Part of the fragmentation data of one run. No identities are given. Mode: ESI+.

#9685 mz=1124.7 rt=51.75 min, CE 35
[864.4(22)  899.5(15)  949.7(13)  995.6(69)  1038.7(26)  1062.6(14)  1066.6(999)  1067.5(18)  1096.6(40)  1106.6(257)]

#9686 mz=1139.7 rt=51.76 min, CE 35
[879.2(12)  914.6(14)  1010.5(47)  1053.7(33)  1081.6(999)  1082.5(20)  1111.7(21)  1121.6(402)  1122.6(15)]

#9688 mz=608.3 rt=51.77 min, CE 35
[396.2(13)  448.2(13)  474.3(12)  516.2(15)  547.3(276)  548.3(999)  549.3(85)  575.2(16)  576.2(69)  579.2(19)  580.4(16)]

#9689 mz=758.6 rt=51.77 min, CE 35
[281.2(104)  368.9(153)  400.3(112)  436.9(163)  443.3(119)  478.5(999)  479.5(108)  496.4(402)  502.3(555)  520.1(106)  617.3(191)  620.1(103)  739.0(142)  742.4(158)]

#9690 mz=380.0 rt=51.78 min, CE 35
[310.0(13)  311.9(999)]

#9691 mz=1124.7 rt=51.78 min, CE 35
[863.6(11)  864.5(20)  899.6(14)  949.6(17)  994.6(18)  995.6(68)  1038.6(46)  1062.7(17)  1065.8(178)  1066.6(999)  1067.5(19)  1096.6(37)  1106.6(289)]

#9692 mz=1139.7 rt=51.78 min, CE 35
[914.5(14)  1010.6(43)  1053.5(33)  1081.5(999)  1082.5(14)  1111.6(31)  1121.6(402)]

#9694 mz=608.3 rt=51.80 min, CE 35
[395.2(12)  396.3(19)  473.2(17)  474.3(15)  516.2(14)  547.3(656)  548.3(999)  549.3(77)  575.2(44)  576.2(63)  579.3(22)  580.3(23)]

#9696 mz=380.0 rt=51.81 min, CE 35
[311.9(999)]

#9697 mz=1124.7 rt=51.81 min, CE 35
[864.5(18)  899.6(15)  949.6(14)  994.7(14)  995.6(63)  1038.6(38)  1062.7(17)  1066.5(999)  1067.6(24)  1096.7(31)  1106.6(233)]

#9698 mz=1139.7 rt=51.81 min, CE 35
[914.6(18)  1010.6(49)  1053.6(22)  1081.5(999)  1082.5(20)  1111.6(28)  1121.5(409)  1122.5(10)]

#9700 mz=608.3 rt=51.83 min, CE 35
[395.3(13)  396.3(16)  448.3(11)  473.3(11)  474.3(14)  516.2(11)  547.3(421)  548.3(999)  549.3(81)  575.3(24)  576.3(56)  579.2(18)  580.3(28)]

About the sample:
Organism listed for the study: Spinacia oleracea
MS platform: LTQ-FT (Thermo Fisher Scientific)
Sample: tissue: leaf; cultivar: Kurohaminstarland; organism: Spinacia oleracea
Data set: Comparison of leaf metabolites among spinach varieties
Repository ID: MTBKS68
